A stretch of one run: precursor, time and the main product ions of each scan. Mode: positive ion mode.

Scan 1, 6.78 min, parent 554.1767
M/Z, INTENSITY
223.0654, 100
371.1089, 89
355.0711, 74
225.0409, 72
373.0893, 45
281.0540, 41
299.0579, 36
300.0616, 34
287.0132, 32
372.0955, 32
95.0099, 31
207.0387, 31
285.0069, 31
266.9999, 29
356.0830, 29
192.9763, 27
268.9808, 23
191.0035, 22

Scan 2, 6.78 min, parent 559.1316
M/Z, INTENSITY
559.1320, 100
357.0692, 2
225.0450, 2
223.0622, 2
356.0753, 2
373.1027, 1
227.0379, 1
268.9699, 1
374.0828, 1
209.0050, 1
317.8215, 1
544.3939, 1
305.0040, 1
203.0535, 1
207.0322, 1
226.0492, 1
323.1630, 1
375.0942, 1

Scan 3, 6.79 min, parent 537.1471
M/Z, INTENSITY
225.0449, 100
355.0703, 83
371.1022, 60
285.0097, 45
223.0617, 45
373.1000, 33
224.0666, 30
299.0631, 28
372.1000, 28
209.0061, 19
207.0264, 16
297.0809, 16
227.0233, 15
267.0226, 15
300.0710, 15
268.0013, 14
133.0236, 13
267.0047, 12

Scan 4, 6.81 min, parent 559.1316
M/Z, INTENSITY
559.1298, 100
357.0768, 2
299.0581, 2
226.0452, 2
223.0631, 1
418.9992, 1
531.9089, 1
300.0595, 1
282.0559, 1
115.0350, 1
208.0378, 1
248.9881, 1
297.0681, 1
343.7438, 1
372.0953, 1
373.0081, 1
405.0180, 1
116.9732, 1

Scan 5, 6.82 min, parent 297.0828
M/Z, INTENSITY
283.0309, 100
225.0426, 85
266.9995, 81
281.0513, 73
248.9935, 67
191.0005, 35
205.0203, 34
265.0204, 34
209.0107, 33
282.0539, 32
268.0002, 28
285.0317, 26
207.0348, 25
228.9991, 25
223.0285, 23
227.0257, 18
268.9980, 18
192.0006, 16

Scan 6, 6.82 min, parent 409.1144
M/Z, INTENSITY
409.1145, 100
96.9219, 7
353.1937, 6
247.0417, 6
211.0136, 6
407.2078, 6
247.8581, 5
332.2513, 5
178.1000, 5
267.1182, 5
364.2049, 5
185.8881, 4
313.0537, 4
336.8195, 4
388.0551, 4
407.3439, 4
342.9831, 4
343.9467, 3

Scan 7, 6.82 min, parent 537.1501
M/Z, INTENSITY
225.0428, 100
299.0609, 93
355.0721, 63
223.0668, 53
285.0069, 50
371.1036, 50
281.0558, 46
283.0295, 32
301.0601, 27
356.0678, 22
267.0056, 20
300.0611, 20
91.0582, 18
224.0610, 18
282.0560, 17
302.0576, 17
226.0431, 16
372.1028, 16

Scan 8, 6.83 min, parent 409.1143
M/Z, INTENSITY
409.1140, 100
115.0396, 12
215.0726, 11
207.0292, 9
312.9420, 9
327.1401, 8
259.0379, 7
236.8310, 6
321.2092, 5
169.1311, 5
203.0808, 5
225.0426, 5
348.8821, 4
373.3038, 4
392.8167, 4
294.1368, 3

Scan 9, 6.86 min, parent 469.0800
M/Z, INTENSITY
469.0828, 100
225.0529, 10
467.0975, 10
235.0965, 9
210.1252, 8
379.2340, 7
299.0650, 7
288.9959, 7
403.0295, 7
466.7968, 7
209.0299, 6
344.9986, 6
253.0827, 6
271.9878, 5
214.8380, 5
217.0023, 5
281.0437, 5
310.3118, 5

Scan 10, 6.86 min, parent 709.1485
M/Z, INTENSITY
709.1468, 100
287.0063, 7
223.0672, 5
278.8013, 4
668.9830, 4
225.0444, 4
251.9706, 3
357.0688, 3
247.0999, 3
286.0153, 3
343.0115, 3
237.9717, 3
358.0658, 3
400.9860, 3
482.7334, 3
225.0693, 3
389.8020, 3
391.3596, 3

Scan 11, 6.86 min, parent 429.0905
M/Z, INTENSITY
359.0295, 100
149.0448, 41
429.0950, 32
427.3049, 24
225.0432, 21
360.0318, 19
167.0613, 17
361.0213, 16
151.0504, 15
342.9885, 14
359.0930, 13
247.0996, 12
285.0456, 12
207.0213, 11
357.0832, 11
410.1915, 11
178.9070, 11
253.1120, 11

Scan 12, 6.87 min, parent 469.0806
M/Z, INTENSITY
469.0840, 100
80.9483, 9
330.8958, 5
225.0371, 5
213.1313, 5
266.0538, 5
466.3036, 5
142.9451, 4
113.0594, 4
288.8380, 4
227.0599, 4
373.2756, 4
306.1277, 4
151.0304, 3
404.9421, 3
434.0785, 3
303.0395, 3
273.9052, 3

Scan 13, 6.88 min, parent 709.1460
M/Z, INTENSITY
709.1503, 100
300.0623, 15
208.0733, 14
188.8627, 12
225.0419, 10
225.0698, 9
285.0025, 9
585.9517, 9
362.0209, 8
436.8795, 8
447.0166, 8
468.4638, 8
91.0577, 8
180.9504, 8
224.0721, 8
534.7761, 8
232.9772, 7
352.8749, 7

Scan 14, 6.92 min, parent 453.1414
M/Z, INTENSITY
453.1435, 100
363.0197, 9
252.0323, 6
153.1372, 5
118.9740, 4
126.0281, 4
304.0289, 4
169.0388, 4
359.0336, 4
451.1304, 4
365.7088, 4
436.5220, 4
80.0240, 4
365.8241, 4
407.7069, 4
343.9345, 4
358.0644, 4
301.0381, 3

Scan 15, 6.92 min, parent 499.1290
M/Z, INTENSITY
499.1289, 100
237.0951, 5
311.8926, 4
314.9453, 4
212.9984, 4
239.0239, 3
251.1259, 3
407.6872, 3
225.0636, 3
314.1602, 3
404.7000, 3
475.0551, 3
168.0372, 3
223.0669, 3
284.8167, 3
433.0917, 3
347.8777, 3
361.0210, 3

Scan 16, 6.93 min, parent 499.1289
M/Z, INTENSITY
499.1288, 100
361.0277, 3
238.0820, 2
431.0877, 2
362.0232, 2
223.0590, 2
225.0636, 1
447.1241, 1
400.0889, 1
206.9564, 1
218.0253, 1
326.9825, 1
409.7048, 1
169.0492, 1
239.0786, 1
430.2506, 1
133.0537, 1
284.0601, 1

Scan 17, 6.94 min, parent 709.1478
M/Z, INTENSITY
709.1469, 100
225.0418, 6
299.0610, 4
223.0639, 3
269.9796, 3
431.0899, 3
301.0614, 2
373.1021, 2
357.0669, 2
283.0320, 2
429.0968, 1
207.0298, 1
265.0218, 1
363.1903, 1
149.0412, 1
228.0363, 1
281.0521, 1
359.0349, 1

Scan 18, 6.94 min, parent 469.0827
M/Z, INTENSITY
469.0818, 100
290.0327, 6
149.0458, 6
225.0634, 6
225.0394, 5
147.0687, 5
104.9888, 4
164.9090, 4
267.2671, 4
311.7957, 4
431.0790, 4
467.2985, 4
159.9921, 3
332.9799, 3
363.1664, 3
363.7308, 3

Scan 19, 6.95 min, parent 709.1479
M/Z, INTENSITY
709.1492, 100
357.0686, 3
223.0638, 3
355.0701, 2
373.0980, 2
225.0424, 2
372.0968, 2
299.0606, 1
431.0856, 1
225.0607, 1
356.0667, 1
226.0486, 1
301.0605, 1
300.0627, 1
224.0642, 1
361.0235, 1
282.0537, 1
358.0631, 1

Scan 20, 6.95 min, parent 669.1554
M/Z, INTENSITY
355.0705, 100
299.0626, 47
371.1005, 42
285.0096, 41
225.0437, 40
356.0705, 33
223.0647, 27
266.9999, 24
297.0822, 21
357.0645, 16
207.0322, 14
429.0912, 13
372.1017, 12
281.0521, 12
301.0618, 11
226.0414, 9
268.9716, 8
373.0989, 8

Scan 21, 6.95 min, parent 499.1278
M/Z, INTENSITY
499.1284, 100
431.0944, 7
194.9682, 4
239.0901, 4
361.0264, 4
432.0792, 3
447.1149, 3
281.0439, 3
381.2932, 3
171.0014, 2
327.0518, 2
225.0300, 2
357.0643, 2
402.9696, 2
138.9154, 2
374.8368, 2
497.2821, 2
301.0566, 2

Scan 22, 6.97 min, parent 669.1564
M/Z, INTENSITY
355.0706, 100
299.0627, 63
371.1021, 57
225.0427, 46
285.0114, 32
356.0718, 27
223.0628, 23
297.0816, 21
281.0519, 21
372.1053, 21
357.0685, 17
267.0021, 14
300.0602, 13
207.0317, 12
429.0902, 11
283.0376, 9
268.9865, 9
430.0915, 9

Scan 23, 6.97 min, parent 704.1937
M/Z, INTENSITY
225.0431, 100
223.0648, 99
371.1014, 93
355.0703, 87
299.0602, 82
429.0893, 54
285.0101, 47
372.1052, 33
207.0320, 32
226.0430, 30
266.9992, 28
224.0646, 27
281.0508, 24
430.0909, 22
359.0321, 22
356.0748, 21
149.0460, 20
297.0836, 19

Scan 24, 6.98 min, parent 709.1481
M/Z, INTENSITY
709.1483, 100
355.0704, 3
372.1048, 2
299.0632, 2
357.0647, 2
356.0700, 1
371.1024, 1
225.0472, 1
223.0643, 1
431.0882, 1
373.1005, 1
300.0603, 1
430.0928, 1
301.0605, 1
358.0681, 1
429.0866, 1
267.0003, 1
167.0538, 1

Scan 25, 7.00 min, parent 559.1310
M/Z, INTENSITY
559.1304, 100
557.1768, 7
267.9984, 6
302.0733, 6
515.1842, 6
166.0804, 6
227.1009, 6
145.9846, 5
357.0677, 5
435.7060, 5
469.2421, 5
344.9865, 5
359.2475, 4
117.0896, 4
166.0126, 4
230.9097, 4
301.0586, 4
435.1119, 4

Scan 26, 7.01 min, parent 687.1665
M/Z, INTENSITY
355.0691, 100
223.0641, 60
356.0689, 37
299.0626, 34
225.0440, 33
371.1003, 31
285.0087, 28
429.0876, 18
297.0824, 17
372.0965, 14
281.0492, 14
266.9968, 14
357.0720, 14
430.0935, 12
359.0293, 11
224.0673, 10
431.0890, 9
209.0086, 8

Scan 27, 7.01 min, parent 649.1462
M/Z, INTENSITY
649.1492, 100
647.1862, 17
357.0834, 8
283.0464, 5
231.8585, 4
402.9635, 4
212.0002, 3
149.0489, 3
287.0345, 3
269.9722, 3
209.9379, 3
405.9384, 3
299.0451, 3
373.0858, 3
588.1409, 3
266.0270, 3
223.0643, 3
590.1018, 3

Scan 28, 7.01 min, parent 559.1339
M/Z, INTENSITY
559.1324, 100
225.0470, 10
223.0588, 5
234.1847, 5
80.9621, 5
444.2635, 5
557.1405, 4
430.9783, 4
358.9733, 4
287.9997, 4
445.0677, 3
211.8627, 3
395.3562, 3
510.6532, 3
216.9811, 3
518.9470, 3
160.9563, 2
280.8051, 2

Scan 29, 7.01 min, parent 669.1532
M/Z, INTENSITY
355.0682, 100
225.0439, 95
299.0617, 91
371.1032, 66
266.9981, 58
285.0097, 49
297.0852, 44
356.0685, 42
223.0652, 38
429.0853, 29
373.0935, 19
359.0335, 19
300.0484, 18
286.0110, 15
357.0671, 15
372.1013, 15
191.0051, 15
224.0650, 15

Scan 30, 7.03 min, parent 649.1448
M/Z, INTENSITY
649.1456, 100
527.0860, 9
403.9688, 9
205.0231, 8
256.0821, 8
434.2710, 8
225.0308, 8
149.0433, 8
317.8792, 8
239.1229, 7
218.9636, 6
226.0410, 6
495.8492, 6
269.0010, 6
520.9948, 6
333.1731, 6
153.0742, 6
407.9933, 5

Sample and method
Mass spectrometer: maXis
Run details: run type: blank; method: C18 reverse phase, positive ESI, maXis Impact HD
Project: HMP cultures full set
Keywords: bacteria, cultures, gut
Repository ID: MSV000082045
